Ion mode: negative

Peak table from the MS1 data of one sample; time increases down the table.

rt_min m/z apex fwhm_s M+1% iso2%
12.30 173.933 6.1e0 4 - -
12.30 744.463 6.1e0 4 - -
12.30 637.154 4.1e0 4 - -
12.31 190.922 8.1e0 10 - -
12.33 127.873 5.1e0 3 - -
12.34 199.855 2.0e1 4 - -
12.34 272.793 1.6e1 5 - -
12.34 118.995 1.0e1 8 - -
12.35 102.948 2.3e1 17 - -
12.35 174.865 1.4e1 2 - -
12.35 742.472 1.0e1 10 - -
12.35 125.930 3.6e1 40 - -
12.35 172.865 2.0e1 9 - -
12.35 146.936 1.9e1 3 - -
12.35 134.990 1.4e1 9 - -
12.35 192.929 7.8e0 4 - -
12.36 114.936 2.2e1 12 - -
12.36 125.872 7.6e0 3 - -
12.37 183.013 1.1e1 8 - -
12.37 191.859 3.0e0 6 - -
12.38 171.941 6.1e0 4 - -
12.38 313.093 5.1e0 5 - -
12.40 134.895 2.4e1 15 - -
12.40 145.929 1.4e1 5 - -
12.40 174.868 1.2e1 6 - -
12.40 126.934 9.1e0 3 - -
12.40 187.978 8.1e0 6 - -
12.40 113.930 8.1e0 6 - -
12.40 128.930 4.8e0 4 - -
12.41 102.952 2.3e1 3 - -
12.41 103.922 1.0e1 11 - -
12.41 197.861 7.7e0 6 - -
12.41 837.471 2.2e1 7 - -
12.43 118.932 1.7e1 4 - -
12.43 741.458 1.3e1 5 - -
12.43 855.497 4.1e0 4 - -
12.44 178.981 1.1e1 12 - -
12.44 129.933 8.1e0 2 - -
12.45 146.945 1.5e1 6 - -
12.46 114.935 2.2e1 4 - -
12.46 743.469 8.1e0 10 - -
12.46 113.927 6.1e0 2 - -
12.46 183.019 1.7e1 6 - -
12.46 833.517 7.8e0 4 - -
12.47 136.894 1.3e1 4 - -
12.47 135.903 6.1e0 5 - -
12.48 171.932 7.0e0 6 - -
12.48 127.876 3.3e0 5 - -
12.49 117.929 3.3e1 18 - -
12.50 162.890 4.1e0 3 - -
12.51 312.168 8.1e0 8 - -
12.52 172.876 8.7e0 5 - -
12.52 173.864 7.1e0 5 - -
12.52 178.854 4.1e0 4 - -
12.52 112.985 1.2e1 28 - -
12.52 155.866 8.1e0 5 - -
12.54 174.869 1.6e1 12 - -
12.54 187.858 7.1e0 4 - -
12.55 118.926 1.5e1 8 - -
12.55 178.978 9.1e0 3 - -
12.55 476.194 7.1e0 4 - -
12.55 118.015 4.4e0 7 - -
12.56 162.984 1.8e1 9 - -
12.57 123.940 3.0e0 4 - -
12.58 297.238 4.7e0 4 - -
12.59 123.901 7.5e0 7 - -
12.59 104.931 4.1e0 6 - -
12.60 117.927 3.5e1 5 - -
12.60 102.949 2.5e1 15 - -
12.60 143.989 7.1e0 7 - -
12.61 445.237 2.5e1 7 - -
12.61 198.866 5.1e0 4 - -
12.62 112.988 1.0e1 4 - -
12.62 114.933 9.9e0 3 - -
12.63 485.281 4.7e1 18 - -
12.64 709.467 2.0e1 9 - -
12.64 684.444 8.9e0 5 - -
12.66 200.859 1.9e1 4 - -
12.66 134.991 9.3e0 7 - -
12.67 137.009 3.3e1 55 - -
12.67 682.454 1.0e1 9 - -
12.67 123.906 8.1e0 3 - -
12.68 838.487 1.3e1 7 - -
12.68 446.238 6.1e0 2 - -
12.68 178.979 9.1e0 5 - -
12.69 685.463 1.3e1 3 - -
12.69 312.174 1.1e1 3 - -
12.70 134.896 2.5e1 25 - -
12.70 114.936 1.9e1 5 - -
12.70 743.452 7.1e0 4 - -
12.71 685.463 1.3e1 3 - -
12.71 127.934 8.1e0 5 - -
12.72 145.930 1.5e1 6 - -
12.72 176.851 5.1e0 3 - -
12.72 118.984 4.6e0 4 - -
12.73 144.926 2.7e1 5 - -
12.73 183.014 1.4e1 11 - -
12.74 114.941 2.4e1 3 - -
12.74 202.938 4.1e0 5 - -
12.76 146.936 1.5e1 5 - -
12.76 743.457 1.5e1 6 - -
12.76 113.928 1.2e1 5 - -
12.76 128.930 7.1e0 5 - -
12.77 173.874 1.2e1 5 - -
12.77 104.931 6.1e0 5 - -
12.78 134.989 1.0e1 8 - -
12.78 103.919 4.1e0 3 - -
12.79 136.891 1.0e1 5 - -
12.79 816.487 5.7e0 4 - -
12.79 125.871 4.1e0 6 - -
12.81 168.989 6.8e0 5 - -
12.82 125.931 3.0e1 13 - -
12.82 817.523 6.1e0 5 - -
12.83 162.983 1.2e1 6 - -
12.84 401.818 7.1e0 5 - -
12.84 197.864 7.1e0 3 - -
12.85 112.984 1.4e1 9 - -
12.89 136.896 1.2e1 7 - -
12.89 103.924 8.1e0 7 - -
12.90 683.464 2.9e1 13 - -
12.90 309.171 1.8e1 5 - -
12.91 146.937 1.2e1 4 - -
12.91 272.794 1.0e1 3 - -
12.92 118.990 7.3e0 8 - -
12.92 134.983 7.1e0 4 - -
12.93 486.284 3.3e1 8 - -
12.93 127.874 4.1e0 6 - -
12.94 102.950 2.5e1 4 - -
12.94 101.935 1.7e1 5 - -
12.94 183.852 5.1e0 4 - -
12.94 840.482 3.8e0 6 - -
12.95 145.929 1.9e1 12 - -
12.95 742.486 1.0e1 6 - -
12.96 169.876 5.1e0 3 - -
12.96 641.424 4.1e0 7 - -
12.97 311.172 4.7e1 8 - -
12.97 744.484 6.1e0 5 - -
12.98 114.939 1.9e1 3 - -
12.98 168.992 5.1e0 4 - -
12.99 199.855 2.4e1 6 - -
12.99 162.981 1.5e1 5 - -
12.99 309.184 1.4e1 3 - -
12.99 142.947 6.1e0 7 - -
13.00 174.866 1.6e1 8 - -
13.00 118.933 1.1e1 5 - -
13.00 200.859 9.8e0 3 - -
13.00 118.013 6.1e0 4 - -
13.01 187.982 7.1e0 6 - -
13.01 104.929 6.1e0 9 - -
13.01 155.860 3.0e0 5 - -
13.01 311.166 3.0e1 5 - -
13.01 518.953 9.1e0 4 - -
13.01 279.171 6.1e0 8 - -
13.02 682.500 1.1e1 6 - -
13.02 113.924 7.6e0 3 - -
13.03 143.983 6.9e0 6 - -
13.03 497.701 4.9e0 4 - -
13.04 711.480 6.1e0 6 - -
13.04 481.222 4.1e0 4 - -
13.05 134.991 8.1e0 6 - -
13.05 109.939 6.1e0 5 - -
13.05 949.426 4.2e0 4 - -
13.07 112.985 1.4e1 8 - -
13.07 192.924 6.1e0 3 - -
13.07 898.515 5.1e0 4 - -
13.07 123.906 7.1e0 6 - -
13.07 118.995 6.6e0 7 - -
13.07 126.929 4.1e0 5 - -
13.08 486.288 3.2e1 8 - -
13.09 837.478 3.1e1 14 - -
13.09 838.468 1.6e1 4 - -
13.09 171.925 6.4e0 5 - -
13.10 162.983 1.3e1 6 - -
13.10 846.387 4.1e0 4 - -
13.11 125.930 3.4e1 19 - -
13.12 681.445 3.3e1 10 - -
13.12 134.984 6.1e0 5 - -
13.13 311.170 3.4e1 9 - -
13.13 134.894 2.6e1 9 - -
13.13 101.930 1.5e1 4 - -
13.13 143.991 6.1e0 4 - -
13.15 117.931 3.6e1 4 - -
13.15 171.939 6.1e0 4 - -
13.15 714.202 6.1e0 4 - -
13.15 134.984 6.1e0 5 - -
13.16 118.925 1.4e1 4 - -
13.18 683.461 3.6e1 9 - -
13.18 685.480 1.5e1 3 - -
13.18 127.929 9.1e0 7 - -
13.18 429.819 6.1e0 5 - -
13.18 270.864 1.0e1 4 - -
13.18 817.488 8.1e0 6 - -
13.19 137.008 3.1e1 19 - -
13.20 125.896 4.8e0 4 - -
13.21 481.259 9.0e0 5 - -
13.22 134.899 3.4e1 7 - -
13.22 200.860 1.6e1 6 - -
13.22 146.942 1.1e1 6 - -
13.23 103.923 1.0e1 5 - -
13.23 102.949 1.7e1 9 - -
